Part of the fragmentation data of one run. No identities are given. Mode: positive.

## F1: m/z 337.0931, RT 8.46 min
dominant, >50%:
259.207 / 84.088 / 335.255 / 214.873 / 157.016 / 150.087 / 286.880 / 141.998 / 82.949 / 172.119
intermediate, 10-50%:
319.227

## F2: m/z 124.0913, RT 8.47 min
dominant, >50%:
124.091
minor, <10%:
83.064 / 120.040 / 115.961

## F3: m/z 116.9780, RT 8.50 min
dominant, >50%:
92.953 / 116.977 / 102.947

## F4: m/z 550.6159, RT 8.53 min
dominant, >50%:
184.893 / 185.893 / 215.149 / 189.016 / 548.499 / 208.002
intermediate, 10-50%:
280.265 / 341.315 / 385.189 / 461.282 / 298.342 / 299.353 / 547.524 / 383.254 / 243.158 / 384.744 / 90.981 / 262.897 / 190.903 / 385.743 / 385.081 / 470.708

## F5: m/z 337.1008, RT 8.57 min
dominant, >50%:
337.102
minor, <10%:
169.039 / 170.165 / 294.699 / 139.074 / 282.269 / 184.165 / 279.983 / 321.313 / 170.966 / 297.302 / 133.977 / 221.867 / 237.989 / 335.224 / 236.881 / 335.312 / 196.107 / 239.128 / 209.899

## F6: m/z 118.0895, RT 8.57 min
dominant, >50%:
118.089
intermediate, 10-50%:
94.948
minor, <10%:
103.950 / 104.943 / 115.965 / 76.941 / 75.060

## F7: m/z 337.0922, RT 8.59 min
dominant, >50%:
335.165 / 219.108 / 139.077 / 142.133 / 190.900 / 149.132 / 270.113 / 335.266 / 321.320 / 303.308 / 254.985 / 229.028 / 217.078

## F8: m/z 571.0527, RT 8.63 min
dominant, >50%:
571.061
intermediate, 10-50%:
109.110 / 568.563 / 294.213 / 553.430 / 553.721 / 300.294 / 317.248 / 494.743 / 186.126 / 429.170 / 301.215 / 477.801 / 81.035 / 179.036 / 353.228
minor, <10%:
233.170 / 503.394 / 261.230 / 532.216 / 291.209 / 336.928

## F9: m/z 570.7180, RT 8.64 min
dominant, >50%:
570.718
intermediate, 10-50%:
568.566 / 282.280
minor, <10%:
140.072 / 244.174 / 196.134 / 107.970 / 300.289 / 564.428 / 554.455 / 130.051 / 568.348 / 123.116 / 209.084 / 569.040 / 490.960 / 152.993 / 211.120 / 293.191 / 456.821 / 270.278 / 282.828

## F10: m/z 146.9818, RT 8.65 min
dominant, >50%:
123.967
intermediate, 10-50%:
146.982 / 82.943

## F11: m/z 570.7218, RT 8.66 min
dominant, >50%:
570.724
intermediate, 10-50%:
568.566 / 546.864 / 409.263 / 532.326 / 264.156 / 352.798 / 568.502
minor, <10%:
336.929 / 372.164 / 436.957 / 524.826 / 135.123 / 200.952 / 285.757 / 187.159 / 324.310 / 522.442 / 299.244 / 446.699 / 235.242 / 283.280

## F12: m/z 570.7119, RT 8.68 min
dominant, >50%:
570.717
intermediate, 10-50%:
300.292 / 472.045 / 218.930 / 285.812 / 567.483 / 280.874 / 312.372 / 502.737 / 313.200 / 352.802 / 140.070
minor, <10%:
255.287 / 400.736 / 568.564 / 117.095 / 336.932 / 568.593 / 186.895 / 284.814 / 336.902 / 260.035

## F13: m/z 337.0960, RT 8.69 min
dominant, >50%:
207.088 / 209.804 / 90.983 / 335.215 / 296.326 / 335.178 / 184.892 / 302.804
intermediate, 10-50%:
198.186 / 298.160 / 332.673 / 335.361

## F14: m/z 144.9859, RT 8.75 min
dominant, >50%:
121.969
intermediate, 10-50%:
144.986 / 122.976 / 131.960
minor, <10%:
122.000 / 123.966 / 117.986

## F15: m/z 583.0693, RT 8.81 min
dominant, >50%:
226.954 / 117.098 / 536.532 / 322.788 / 291.092 / 193.991 / 224.234 / 186.123 / 216.101 / 412.764 / 369.764
intermediate, 10-50%:
163.916 / 281.299 / 302.192 / 107.971 / 185.155 / 248.865 / 250.856 / 445.159 / 297.285 / 331.212 / 190.891

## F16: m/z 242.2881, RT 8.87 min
dominant, >50%:
242.285
intermediate, 10-50%:
107.971
minor, <10%:
240.202 / 85.107 / 198.960 / 226.184

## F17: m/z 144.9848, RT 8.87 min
dominant, >50%:
121.970
intermediate, 10-50%:
144.985 / 131.967
minor, <10%:
121.935 / 129.973 / 102.069 / 123.971 / 118.990 / 136.976

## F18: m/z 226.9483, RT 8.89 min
dominant, >50%:
90.982
intermediate, 10-50%:
158.964 / 119.975 / 143.968
minor, <10%:
184.985 / 86.085 / 184.209 / 91.983

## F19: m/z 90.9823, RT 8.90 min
dominant, >50%:
88.507
intermediate, 10-50%:
88.011 / 90.981 / 88.030

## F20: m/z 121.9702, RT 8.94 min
dominant, >50%:
121.969
intermediate, 10-50%:
107.016
minor, <10%:
97.082

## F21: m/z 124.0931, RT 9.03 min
dominant, >50%:
124.091
minor, <10%:
83.064

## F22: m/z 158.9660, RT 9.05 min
dominant, >50%:
90.983
minor, <10%:
116.976 / 102.099 / 117.951

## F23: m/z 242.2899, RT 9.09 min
dominant, >50%:
85.108 / 184.892 / 99.120 / 182.894
intermediate, 10-50%:
170.160 / 153.055

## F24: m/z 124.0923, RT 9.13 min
dominant, >50%:
124.091
minor, <10%:
83.066 / 115.969 / 84.064

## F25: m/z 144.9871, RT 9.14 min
dominant, >50%:
121.970
intermediate, 10-50%:
144.985 / 131.967
minor, <10%:
123.968

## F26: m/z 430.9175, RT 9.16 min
dominant, >50%:
226.954
intermediate, 10-50%:
158.962 / 429.375 / 90.979
minor, <10%:
318.867 / 429.321 / 242.851 / 149.127 / 179.191 / 320.858 / 390.268 / 252.876 / 384.881 / 311.270 / 367.233 / 414.305 / 428.917 / 142.080 / 165.094

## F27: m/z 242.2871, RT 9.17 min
dominant, >50%:
242.287
minor, <10%:
215.122 / 85.107 / 133.978 / 90.978 / 107.967 / 185.895

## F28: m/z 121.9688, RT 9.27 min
dominant, >50%:
121.970
intermediate, 10-50%:
122.076
minor, <10%:
122.102 / 120.969

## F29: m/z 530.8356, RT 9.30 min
dominant, >50%:
226.952
intermediate, 10-50%:
90.981 / 158.967 / 190.912 / 294.936
minor, <10%:
218.936 / 451.275 / 272.974 / 318.250 / 147.007 / 184.891 / 185.891 / 321.180 / 191.905 / 135.006 / 162.098 / 344.780 / 362.928 / 362.992 / 411.305 / 252.873 / 289.141

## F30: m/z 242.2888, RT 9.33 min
dominant, >50%:
242.288
intermediate, 10-50%:
107.971
minor, <10%:
214.110 / 187.065 / 85.106 / 90.978 / 173.990 / 198.130 / 233.903 / 184.977

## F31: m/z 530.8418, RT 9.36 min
dominant, >50%:
226.953
intermediate, 10-50%:
158.966 / 90.981 / 190.906
minor, <10%:
362.931 / 326.899 / 101.081 / 392.882 / 455.377 / 202.108 / 303.150 / 179.108 / 392.953 / 191.902 / 216.918 / 227.970 / 346.127 / 294.943 / 158.938 / 304.993 / 482.912 / 346.789

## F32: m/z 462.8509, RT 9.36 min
dominant, >50%:
226.951 / 90.982 / 158.969
intermediate, 10-50%:
184.890 / 350.936 / 347.285 / 113.100 / 226.909
minor, <10%:
460.973 / 132.988 / 190.907 / 133.108 / 460.227 / 352.762 / 259.907 / 298.068 / 332.974 / 223.985 / 256.963 / 120.990 / 159.003 / 214.252

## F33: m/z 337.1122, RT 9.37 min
dominant, >50%:
169.037 / 198.018 / 85.106 / 321.274 / 266.942 / 226.945 / 295.141 / 232.063 / 198.980 / 335.238 / 135.007 / 132.991 / 160.090 / 196.081 / 200.975

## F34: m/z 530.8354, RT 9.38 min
dominant, >50%:
226.953
intermediate, 10-50%:
90.984 / 158.971
minor, <10%:
158.954 / 154.997 / 244.965 / 185.899 / 200.965 / 399.236 / 120.991 / 191.015 / 462.321 / 101.077 / 244.933 / 191.914 / 294.954 / 300.901 / 399.153 / 458.859 / 108.992 / 418.735 / 484.777

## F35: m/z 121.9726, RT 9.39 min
dominant, >50%:
121.972
intermediate, 10-50%:
93.076 / 101.012

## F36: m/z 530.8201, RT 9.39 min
dominant, >50%:
226.951 / 90.980 / 158.968
intermediate, 10-50%:
184.891 / 140.115 / 304.982
minor, <10%:
528.383 / 82.949 / 221.110 / 191.910 / 336.807 / 361.790 / 224.973 / 355.285 / 529.092 / 248.159 / 263.200 / 80.953 / 190.900 / 485.318 / 185.904 / 487.388

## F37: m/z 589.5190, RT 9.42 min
dominant, >50%:
587.551 / 589.523
intermediate, 10-50%:
587.507 / 90.982 / 216.925 / 226.951 / 226.933 / 538.454
minor, <10%:
352.905 / 282.949 / 284.811 / 233.152 / 329.245 / 85.076 / 252.875 / 398.837 / 419.184 / 521.078 / 286.991 / 518.965 / 523.017 / 544.977

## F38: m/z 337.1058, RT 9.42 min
dominant, >50%:
337.106
minor, <10%:
294.955 / 335.288 / 199.151 / 184.892 / 279.117 / 203.078 / 268.995 / 226.839 / 257.036 / 292.280

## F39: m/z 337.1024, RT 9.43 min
dominant, >50%:
195.175 / 184.887 / 335.217 / 185.887 / 213.072 / 278.148 / 80.956 / 226.948 / 319.251

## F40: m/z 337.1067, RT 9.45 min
dominant, >50%:
337.105
minor, <10%:
90.982 / 179.069 / 180.121 / 208.780 / 302.818 / 103.082 / 301.289 / 200.949 / 169.037 / 271.185 / 280.163 / 168.067 / 235.132

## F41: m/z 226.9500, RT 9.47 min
dominant, >50%:
90.982
intermediate, 10-50%:
158.968 / 117.984
minor, <10%:
143.961 / 161.968 / 109.110 / 145.956 / 172.080 / 158.924 / 92.989 / 139.994 / 140.996

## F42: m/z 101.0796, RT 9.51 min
dominant, >50%:
101.076
intermediate, 10-50%:
98.013
minor, <10%:
84.972

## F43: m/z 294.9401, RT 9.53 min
dominant, >50%:
158.967 / 90.982 / 226.950
minor, <10%:
254.984 / 208.104 / 159.971 / 228.965 / 278.123 / 235.127 / 203.979 / 247.135 / 293.168 / 251.134 / 182.889 / 227.960 / 193.126

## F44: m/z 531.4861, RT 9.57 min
dominant, >50%:
226.952 / 531.482 / 158.967
intermediate, 10-50%:
90.982
minor, <10%:
184.891 / 284.812 / 343.818 / 109.107 / 172.994 / 351.912 / 476.034 / 204.765 / 336.990 / 192.896 / 120.989 / 216.925 / 251.176 / 275.125 / 298.970 / 417.388 / 215.984 / 466.023

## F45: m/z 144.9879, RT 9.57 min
dominant, >50%:
121.970
intermediate, 10-50%:
144.985 / 131.965
minor, <10%:
123.969

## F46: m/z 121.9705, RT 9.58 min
dominant, >50%:
121.969
minor, <10%:
107.081 / 118.974

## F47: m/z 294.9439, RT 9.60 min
dominant, >50%:
90.982 / 158.965 / 226.952
minor, <10%:
227.971 / 238.167 / 159.970 / 90.960 / 137.101

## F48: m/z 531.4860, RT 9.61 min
dominant, >50%:
226.953 / 531.487
intermediate, 10-50%:
90.980 / 158.967
minor, <10%:
200.955 / 226.893 / 465.238 / 227.950 / 363.939 / 135.003 / 296.992 / 227.922 / 414.765 / 228.951 / 318.796 / 529.401 / 313.808 / 463.221 / 120.084 / 355.874 / 326.875 / 362.924

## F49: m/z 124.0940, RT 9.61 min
dominant, >50%:
124.091
minor, <10%:
107.058 / 83.063

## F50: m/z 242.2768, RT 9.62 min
dominant, >50%:
85.106 / 107.974
intermediate, 10-50%:
211.093 / 174.015 / 226.216 / 175.035 / 239.188

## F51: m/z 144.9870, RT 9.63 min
dominant, >50%:
121.970
intermediate, 10-50%:
144.985 / 131.965
minor, <10%:
123.971

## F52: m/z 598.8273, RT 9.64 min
dominant, >50%:
226.952
intermediate, 10-50%:
362.927 / 294.944 / 158.965 / 284.291 / 596.593 / 90.981 / 578.583 / 228.960 / 413.032
minor, <10%:
596.629 / 280.155 / 227.945 / 529.034 / 552.979 / 556.997 / 111.119 / 133.094 / 190.909 / 258.960 / 462.876 / 528.992

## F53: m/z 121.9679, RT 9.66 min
dominant, >50%:
121.970
minor, <10%:
120.078 / 98.954

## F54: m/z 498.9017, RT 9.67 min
dominant, >50%:
226.953 / 158.968
intermediate, 10-50%:
362.924 / 226.923 / 90.981
minor, <10%:
294.936 / 184.892 / 120.993 / 101.076 / 349.212 / 381.948 / 159.968 / 496.326 / 226.880 / 312.979 / 163.033 / 334.959 / 361.001 / 240.978 / 428.966 / 433.091 / 162.913

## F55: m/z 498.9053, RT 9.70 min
dominant, >50%:
226.953
intermediate, 10-50%:
158.968 / 362.935 / 90.983
minor, <10%:
161.017 / 475.098 / 126.849 / 193.162 / 457.334 / 497.234 / 184.899 / 211.088 / 333.156 / 326.869 / 149.136 / 233.111 / 254.261 / 430.922 / 80.952 / 429.332 / 434.273 / 496.336

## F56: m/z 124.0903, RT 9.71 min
dominant, >50%:
124.091
minor, <10%:
83.066 / 108.070

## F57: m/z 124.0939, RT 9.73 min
dominant, >50%:
124.091
minor, <10%:
83.065 / 121.979 / 100.956

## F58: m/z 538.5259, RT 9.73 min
dominant, >50%:
264.271 / 520.515
intermediate, 10-50%:
521.522 / 265.275 / 282.282 / 252.269 / 522.516
minor, <10%:
336.922 / 502.492 / 352.955 / 226.957 / 281.289 / 536.611 / 81.075 / 253.277 / 522.980 / 222.144 / 471.765 / 336.806 / 383.332 / 500.978 / 185.033

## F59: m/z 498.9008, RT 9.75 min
dominant, >50%:
226.953
intermediate, 10-50%:
90.981 / 158.969 / 362.927 / 496.328 / 226.918
minor, <10%:
294.935 / 460.972 / 430.934 / 496.486 / 264.282 / 320.870 / 479.990 / 228.950 / 497.288 / 101.071 / 152.086 / 457.282 / 371.223 / 232.899 / 433.935 / 495.838

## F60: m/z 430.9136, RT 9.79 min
dominant, >50%:
226.952
intermediate, 10-50%:
158.966 / 90.982
minor, <10%:
294.939 / 227.957 / 362.923 / 429.288 / 158.937 / 226.895 / 161.133 / 429.322 / 170.031 / 428.310 / 150.980 / 145.943 / 226.151 / 284.974 / 423.971 / 184.998

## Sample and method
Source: Homo sapiens
Instrument: impact
Run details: material: feces; clinical group: healthy; method: C18 reverse phase, ESI positive, Maxis Impact HD; extract: ethanol-water (9:1); time: day 6
Study: Malawi Legume Study
Keywords: Stool, metabolomics
Repository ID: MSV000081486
